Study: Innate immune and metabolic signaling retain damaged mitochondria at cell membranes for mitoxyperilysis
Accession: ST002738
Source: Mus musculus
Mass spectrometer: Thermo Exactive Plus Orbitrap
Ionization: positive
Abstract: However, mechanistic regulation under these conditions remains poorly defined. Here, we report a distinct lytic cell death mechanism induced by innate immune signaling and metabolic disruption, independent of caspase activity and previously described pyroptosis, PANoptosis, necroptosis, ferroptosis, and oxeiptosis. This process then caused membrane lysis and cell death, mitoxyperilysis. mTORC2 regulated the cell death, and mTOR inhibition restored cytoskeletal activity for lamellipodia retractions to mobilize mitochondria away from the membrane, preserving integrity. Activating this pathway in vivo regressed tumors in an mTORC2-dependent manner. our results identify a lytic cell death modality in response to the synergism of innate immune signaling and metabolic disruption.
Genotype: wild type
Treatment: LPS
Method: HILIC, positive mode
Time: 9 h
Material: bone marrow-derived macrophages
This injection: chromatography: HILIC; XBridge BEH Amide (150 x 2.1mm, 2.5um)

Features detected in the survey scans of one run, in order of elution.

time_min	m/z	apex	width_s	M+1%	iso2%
18.34	330.9217	3.9e5	9	-	-
18.34	629.0488	3.8e5	11	-	-
18.34	831.9375	3.7e5	9	-	-
18.34	368.0220	3.2e5	14	-	-
18.34	547.0470	2.9e5	9	-	-
18.34	455.3123	2.3e5	39	-	-
18.38	832.4816	9.3e5	9	-	-
18.38	708.9332	6.1e5	7	-	-
18.38	257.0738	4.5e5	9	-	-
18.38	123.0027	2.7e5	55	-	-
18.42	365.1043	2.7e6	16	21	-
18.42	430.0101	1.1e6	14	-	-
18.42	408.0282	9.8e5	11	-	-
18.42	386.0461	9.4e5	16	-	-
18.42	533.9957	6.1e5	14	-	-
18.42	512.0134	5.6e5	14	-	-
18.42	274.1869	5.1e5	11	-	-
18.42	615.9972	4.7e5	14	-	-
18.42	688.5054	3.9e5	11	-	-
18.42	647.5044	3.8e5	9	-	-
18.42	318.1503	3.4e5	9	-	-
18.42	565.5022	2.9e5	9	-	-
18.42	595.9894	2.7e5	20	-	-
18.42	729.5071	2.5e5	11	-	-
18.45	571.4940	6.9e5	9	-	-
18.45	709.9810	6.4e5	16	-	-
18.45	216.0141	4.8e5	9	-	-
18.45	299.9700	4.3e5	11	-	-
18.45	653.4963	4.1e5	9	-	-
18.45	780.0014	3.8e5	14	-	-
18.45	417.9794	2.5e5	16	-	-
18.49	237.9959	9.7e5	9	-	-
18.49	612.4950	7.5e5	9	-	-
18.49	136.0480	7.2e5	9	-	-
18.49	463.9759	7.2e5	9	-	-
18.49	339.9804	6.0e5	9	-	-
18.49	381.9729	4.4e5	9	-	-
18.49	735.4991	4.1e5	9	-	-
18.49	421.9835	4.1e5	9	-	-
18.49	597.5105	3.7e5	11	-	-
18.49	847.9936	2.6e5	23	-	-
18.49	811.5097	2.5e5	11	-	-
18.53	884.5196	3.3e6	54	12	-
18.53	761.5149	2.5e6	57	14	-
18.53	101.0960	1.6e6	50	-	-
18.53	679.5126	1.6e6	41	-	-
18.53	707.9865	8.2e5	36	47	-
18.53	666.9851	7.8e5	66	-	-
18.53	518.0145	7.6e5	86	-	-
18.53	764.0211	7.4e5	27	-	-
18.53	379.0366	7.1e5	9	-	-
18.53	490.9883	5.7e5	11	-	-
18.53	317.9986	5.0e5	9	-	-
18.53	283.0183	4.8e5	16	-	-
18.53	572.9902	3.8e5	11	-	-
18.53	772.9932	2.9e5	14	-	-
18.53	749.4886	2.9e5	36	114	-
18.53	639.0131	2.9e5	34	-	-
18.53	253.9738	2.8e5	66	-	-
18.53	90.6390	2.8e5	77	-	-
18.53	274.0347	2.7e5	11	-	-
18.57	584.9822	1.3e6	50	37	-
18.57	871.9920	7.4e5	14	-	-
18.57	269.1148	7.2e5	18	-	-
18.57	326.9818	7.0e5	18	-	-
18.57	830.9918	6.2e5	32	59	-
18.57	408.9849	4.9e5	18	-	-
18.57	513.1266	4.2e5	66	-	-
18.57	690.9909	2.9e5	16	-	-
18.61	155.9740	1.9e6	34	-	-
18.61	843.9765	3.2e5	25	-	-
18.61	84.1235	3.0e5	86	-	-
18.61	626.0002	2.9e5	32	-	-
18.65	91.6220	5.3e5	21	-	-
18.65	718.9765	4.8e5	32	-	-
18.65	626.4844	4.5e5	23	-	-
18.65	759.9773	3.8e5	27	-	-
18.65	731.9929	3.7e5	23	-	-
18.65	795.0070	3.3e5	41	-	-
18.65	529.0226	2.6e5	68	-	-
18.65	474.4650	2.6e5	9	-	-
18.68	595.9735	9.5e5	30	-	-
18.68	368.0219	6.0e5	9	-	-
18.68	759.0185	5.4e5	7	-	-
18.68	677.0171	4.4e5	9	58	-
18.68	269.0443	4.3e5	52	-	-
18.68	648.0049	2.7e5	7	-	-
18.68	689.0052	2.6e5	11	-	-
18.68	841.9798	2.5e5	34	-	-
18.72	543.9817	9.8e5	57	36	-
18.72	346.0401	9.7e5	11	-	-
18.72	513.0127	7.5e5	11	-	-
18.72	748.9875	6.4e5	66	-	-
18.72	595.0157	5.6e5	7	-	-
18.72	831.4934	4.1e5	21	-	-
18.72	667.4870	3.1e5	36	81	-
18.72	649.9913	3.1e5	45	-	-
18.72	700.1582	3.0e5	11	-	-
18.72	494.1092	2.9e5	41	-	-
18.72	610.0535	2.7e5	25	-	-
18.76	246.1805	8.1e5	14	-	-
18.76	290.1441	7.2e5	11	-	-
18.76	789.9892	6.4e5	48	49	-
18.76	638.5117	6.4e5	68	-	-
18.76	454.1506	6.3e5	16	-	-
18.76	372.1474	6.2e5	14	-	-
18.76	268.1627	5.5e5	14	-	-
18.76	618.1559	4.8e5	11	-	-
18.76	536.1542	4.0e5	11	-	-
18.76	364.0460	3.4e5	20	-	-
18.76	499.9830	3.0e5	23	-	-
18.80	636.9739	6.9e5	50	56	-
18.80	682.0183	5.9e5	34	-	-
18.80	567.9882	4.8e5	50	-	-
18.80	307.0506	3.4e5	9	-	-
18.80	576.1116	2.5e5	41	-	-
18.80	105.0033	2.3e5	25	-	-
18.83	818.9732	1.2e6	71	-	-
18.83	269.1125	7.7e5	48	-	-
18.83	677.9749	4.9e5	50	-	-
18.83	738.9665	4.6e5	78	-	-
18.83	596.4749	4.1e5	54	-	-
18.83	554.9713	3.9e5	34	-	-
18.83	866.9773	3.2e5	23	-	-
18.83	573.9683	3.0e5	57	-	-
18.83	666.0005	2.3e5	48	-	-
18.87	140.0681	1.2e6	70	-	-
18.87	625.9831	7.7e5	68	-	-
18.87	746.9992	7.0e5	75	-	-
18.87	268.9499	4.1e5	55	-	-
18.87	104.9810	2.5e5	50	-	-
18.91	365.1422	1.3e6	14	30	-
18.91	736.9709	1.2e6	71	-	-
18.91	283.0182	1.2e6	14	-	-
18.91	852.9713	8.4e5	34	-	-
18.91	268.8814	8.3e5	86	-	-
18.91	408.9848	7.8e5	14	-	-
18.91	572.9903	6.0e5	14	-	-
18.91	293.0347	5.0e5	9	-	-
18.91	607.9681	3.7e5	53	-	-
18.91	206.9403	3.5e5	16	-	-
18.91	186.9276	3.2e5	84	-	-
18.91	655.9705	3.2e5	48	-	-
18.91	575.9473	2.5e5	36	-	-
18.91	365.0163	2.3e5	48	-	-
18.95	551.1309	2.4e6	16	17	-
18.95	633.1324	2.1e6	14	27	-
18.95	305.0000	1.8e6	14	-	-
18.95	387.1240	1.7e6	16	17	-
18.95	715.1350	1.3e6	16	36	-
18.95	326.9817	1.0e6	16	-	-
18.95	797.1379	6.5e5	18	27	-
18.95	98.5119	5.5e5	78	-	-
18.95	490.9883	5.3e5	16	-	-
18.95	608.9902	4.4e5	32	-	-
18.95	228.9221	3.0e5	14	-	-
18.95	110.0199	2.9e5	20	-	-
18.95	656.0721	2.7e5	11	-	-
18.95	697.0728	2.6e5	11	-	-
18.95	806.9930	2.5e5	57	-	-
18.95	255.9856	2.5e5	50	-	-
18.99	101.0960	2.0e6	30	-	-
18.99	688.9664	1.6e6	48	24	-
18.99	343.1602	1.2e6	14	-	-
18.99	91.6222	5.0e5	14	-	-
18.99	820.9693	3.7e5	59	-	-
18.99	879.1399	3.5e5	9	-	-
18.99	443.9625	3.5e5	64	-	-
19.02	524.9624	2.8e6	57	13	10
19.02	770.9687	1.2e6	57	26	-
19.02	104.9639	4.7e5	50	-	-
19.02	299.0082	4.0e5	39	-	-
19.02	460.0148	3.4e5	16	-	-
19.02	813.9958	2.7e5	25	-	-
19.02	737.9737	2.5e5	11	-	-
19.02	583.9978	2.4e5	23	-	-
19.06	269.0479	3.6e5	25	-	-
19.06	260.0738	2.7e5	9	-	-
19.06	419.9915	2.4e5	18	-	-
19.06	745.6223	2.3e5	86	-	-
19.10	353.0921	1.1e6	16	-	-
19.10	269.1150	8.3e5	18	-	-
19.10	309.1283	7.4e5	18	-	-
19.10	702.9720	7.1e5	43	-	-
19.10	412.1056	5.3e5	45	-	-
19.10	517.0984	4.9e5	9	-	-
19.10	271.9722	4.0e5	64	-	-
19.10	763.1054	3.3e5	14	-	-
19.10	282.0549	3.0e5	14	-	-
19.10	681.1027	2.9e5	9	-	-
19.14	331.1103	1.7e6	16	17	-
19.14	620.9697	7.9e5	34	-	-
19.14	435.0952	6.9e5	14	-	-
19.14	276.1659	5.6e5	14	-	-
19.14	105.0203	5.2e5	89	-	-
19.14	402.1326	4.5e5	11	-	-
19.14	599.1008	4.3e5	14	-	-
19.14	457.0769	4.2e5	9	-	-
19.14	526.9874	3.8e5	52	-	-
19.14	187.0626	3.3e5	32	-	-
19.14	484.1362	2.7e5	9	-	-
19.17	292.9587	1.6e6	43	-	-
19.17	374.9617	8.0e5	55	-	-
19.17	456.9649	7.3e5	52	-	-
19.17	538.9685	6.9e5	57	-	-
19.17	784.9748	4.3e5	41	-	-
19.17	330.1025	4.1e5	9	-	-
19.17	308.1207	3.3e5	14	-	-
19.17	236.0030	3.1e5	34	-	-
19.17	441.9620	2.7e5	53	-	-
19.17	298.1478	2.7e5	14	-	-
19.17	286.1392	2.5e5	14	-	-
19.17	156.0419	2.5e5	58	-	-
19.17	351.9204	2.3e5	20	-	-
19.21	361.9596	4.6e5	81	-	-
19.21	91.6217	3.5e5	23	-	-
19.25	442.9590	2.9e6	69	-	-
19.25	249.0951	5.9e5	7	-	-
19.25	671.4060	4.1e5	7	-	-
19.25	214.0213	3.2e5	46	-	-
19.25	750.4104	2.7e5	11	201	-
19.25	743.0837	2.7e5	11	153	-
19.29	606.9650	1.7e6	62	-	-
19.29	650.1859	7.0e5	9	25	-
19.29	574.9614	6.4e5	59	19	-
19.29	227.1134	5.4e5	9	-	-
19.29	200.0056	4.9e5	41	-	-
19.29	104.9640	4.6e5	14	-	-
19.29	303.9899	4.5e5	34	-	-
19.29	353.0800	4.5e5	9	-	-
19.29	358.9606	4.4e5	53	-	-
19.29	204.0864	4.2e5	18	-	-
19.29	271.0769	3.7e5	9	-	-
19.29	135.0027	3.6e5	76	-	-
19.29	523.9654	3.0e5	57	-	-
19.29	138.0549	3.0e5	14	-	-
19.33	572.9650	2.2e6	62	-	-
19.33	654.9678	1.6e6	68	-	-
19.33	492.9594	9.4e5	57	-	-
19.33	546.2025	7.8e5	11	23	-
19.33	617.9851	6.5e5	23	-	-
19.33	656.9642	5.6e5	55	-	-
19.33	280.9533	4.6e5	37	-	-
19.33	699.9875	4.4e5	23	-	-
19.33	491.9658	4.0e5	43	-	-
19.33	222.0967	4.0e5	9	-	-
19.33	781.9902	3.9e5	23	-	-
19.33	385.9928	3.4e5	30	-	-
19.33	278.9820	2.3e5	21	-	-
19.36	326.9561	1.7e6	30	10	-
19.36	535.9841	7.5e5	25	-	-
19.40	408.9591	3.3e6	28	9	38
19.40	371.9773	1.4e6	25	-	-
19.40	221.9874	8.3e5	32	-	-
19.40	313.1109	7.8e5	9	-	-
19.40	291.1289	7.7e5	9	-	-
19.40	335.0928	6.5e5	9	-	-
19.40	248.1597	5.2e5	16	-	-
19.40	289.1612	5.1e5	12	-	-
19.40	357.0747	5.1e5	9	-	-
19.40	251.0317	5.1e5	41	-	-
19.40	284.9714	4.8e5	85	-	-
19.40	362.9558	4.3e5	32	-	-
19.40	374.1264	4.2e5	12	-	-
19.40	270.1416	4.1e5	18	-	-
19.40	292.1233	3.0e5	9	-	-
19.44	490.9625	2.8e6	69	-	-
19.44	453.9805	1.0e6	23	10	-
19.44	173.9846	8.4e5	34	-	-
19.44	162.9508	5.6e5	30	-	-
19.44	157.9745	4.0e5	23	-	-
19.44	654.2447	3.0e5	18	-	-
19.44	199.0010	2.6e5	34	-	-
19.44	444.9592	2.5e5	30	-	-
19.48	289.9745	2.1e6	39	-	-
19.48	226.9874	1.1e6	76	-	-
19.48	328.9528	5.8e5	25	-	-
19.48	222.8883	3.0e5	35	-	-
19.48	528.1917	2.3e5	14	-	-
19.52	326.8726	3.7e5	32	-	-
19.52	178.0238	2.7e5	44	-	-
19.52	376.0014	2.5e5	34	-	-
19.56	82.9448	1.8e6	32	-	-
19.56	359.9591	5.6e5	76	-	-
19.56	276.9577	5.2e5	88	-	-
19.56	336.9116	3.0e5	30	-	-
19.56	350.9377	2.9e5	44	-	-
19.56	220.9091	2.6e5	16	-	-
19.56	265.9299	2.6e5	28	-	-
19.56	167.9795	2.6e5	49	-	-
19.56	384.9146	2.3e5	14	-	-
19.56	360.8723	2.2e5	60	-	-
19.56	372.9193	2.2e5	51	-	-
19.60	120.9660	7.8e5	63	-	-
19.60	200.0404	7.7e5	72	-	-
19.60	277.9561	5.8e5	79	-	-
19.60	290.0837	3.9e5	14	-	-
19.60	144.9820	3.5e5	42	-	-
19.60	312.0657	3.0e5	16	-	-
19.63	723.0665	2.5e6	12	23	-
19.63	805.0692	9.0e5	12	24	-
19.63	735.0225	5.4e5	12	22	52
19.63	414.0296	5.3e5	9	-	-
19.63	667.0767	5.1e5	7	-	-
19.63	689.0576	4.6e5	9	-	-
19.63	261.1553	3.5e5	12	-	-
19.63	578.0356	3.3e5	12	-	-
19.63	113.9636	2.3e5	79	-	-
19.67	262.1504	2.1e6	12	8	-
19.67	669.0772	1.9e6	12	20	44
19.67	691.0581	1.6e6	12	25	49
19.67	713.0401	9.9e5	12	-	-
19.67	284.1322	7.5e5	14	-	-
19.67	308.0803	6.3e5	9	-	-
19.67	306.1140	5.8e5	12	-	-
19.67	715.0353	4.5e5	12	-	-
19.67	229.0498	3.6e5	9	-	-
19.67	388.1169	3.4e5	9	-	-
19.67	817.0248	3.2e5	12	-	-
19.67	216.0839	2.5e5	14	-	-
19.75	164.0081	2.0e6	61	-	-
19.75	276.1658	1.1e6	12	-	-
19.75	124.9374	9.6e5	56	-	-
19.75	402.1325	4.6e5	12	-	-
19.75	298.1477	4.1e5	12	-	-
19.75	320.1295	2.7e5	12	-	-
19.79	843.0158	1.5e6	23	25	-
19.79	762.0170	5.7e5	21	-	-
19.79	330.0720	3.5e5	117	-	-
19.79	331.0267	2.9e5	33	-	-
19.79	164.1389	2.5e5	49	-	-
19.79	384.9661	2.3e5	42	-	-
19.83	749.2787	7.6e5	19	40	-
19.83	164.9953	2.9e5	67	-	-
19.83	478.2264	2.2e5	9	-	-
19.87	427.0942	2.2e6	12	15	-
19.87	256.1262	1.8e6	14	10	-
19.87	449.0762	1.7e6	12	12	-
19.87	278.1079	9.5e5	14	15	-
19.87	246.1555	9.4e5	14	-	-
19.87	471.0582	9.0e5	12	-	-
19.87	493.0402	7.2e5	12	-	-
19.87	360.1107	6.8e5	14	-	-
19.87	526.9782	4.3e5	14	-	-
19.87	442.1139	4.1e5	14	-	-
19.87	303.1767	3.7e5	12	-	-
19.87	456.2442	3.7e5	9	-	-
19.87	524.1173	3.3e5	9	-	-
19.87	485.0097	3.2e5	14	-	-
19.87	506.9917	2.7e5	12	-	-
19.87	606.1201	2.6e5	12	-	-
19.87	295.9941	2.4e5	45	-	-
19.87	596.9689	2.3e5	19	-	-
19.87	688.1210	2.2e5	12	-	-
19.91	483.0140	7.8e5	14	-	-
19.91	504.9961	6.5e5	16	-	-
19.91	555.9658	2.4e5	21	-	-
19.95	128.9534	2.5e6	83	-	-
19.95	304.1606	1.1e6	12	-	-
19.95	326.1425	3.3e5	9	-	-
19.95	458.1735	2.7e5	9	-	-
19.95	527.1574	2.3e5	26	-	-
19.95	617.5293	2.3e5	12	-	-
19.98	474.0455	2.8e6	23	13	-
19.98	168.9635	2.7e6	31	-	-
19.98	556.0481	1.8e6	21	15	-
19.98	638.0506	1.3e6	16	14	-
19.98	146.9816	1.0e6	12	-	-
19.98	720.0532	6.3e5	12	-	-
19.98	309.0449	4.1e5	42	-	-
19.98	802.0557	3.4e5	12	-	-
19.98	576.5286	3.1e5	14	-	-
19.98	699.5317	2.4e5	9	-	-
19.98	658.5313	2.2e5	14	-	-
20.02	504.1792	1.2e6	14	20	-
20.02	482.1972	9.8e5	16	21	-
20.02	293.9987	5.5e5	88	-	-
20.02	288.0575	5.4e5	31	-	-
20.02	526.1613	4.5e5	14	-	-
20.02	326.0131	4.1e5	31	-	-
20.02	298.1364	3.7e5	16	-	-
20.02	347.9949	2.8e5	28	-	-
20.06	565.1431	5.0e5	12	-	-
20.06	258.1441	2.4e5	12	-	-
20.10	297.1524	2.0e6	12	11	-
20.10	401.1373	1.9e6	12	15	-
20.10	319.1343	1.4e6	14	13	-
20.10	717.7021	1.1e6	9	124	-
20.10	483.1405	8.5e5	12	-	-
20.10	276.1547	6.6e5	16	-	-
20.10	647.1457	4.5e5	14	-	-
20.10	725.3640	3.5e5	9	-	-
20.18	196.9506	1.8e6	77	5	-
20.18	374.1263	3.9e5	12	-	-
20.22	248.1599	1.1e6	14	11	-
20.22	270.1416	5.1e5	12	-	-
20.22	292.1235	3.2e5	9	-	-
20.26	770.2767	2.6e6	10	31	-
20.26	140.0681	1.6e6	56	7	-
20.26	748.2946	6.8e5	10	-	-
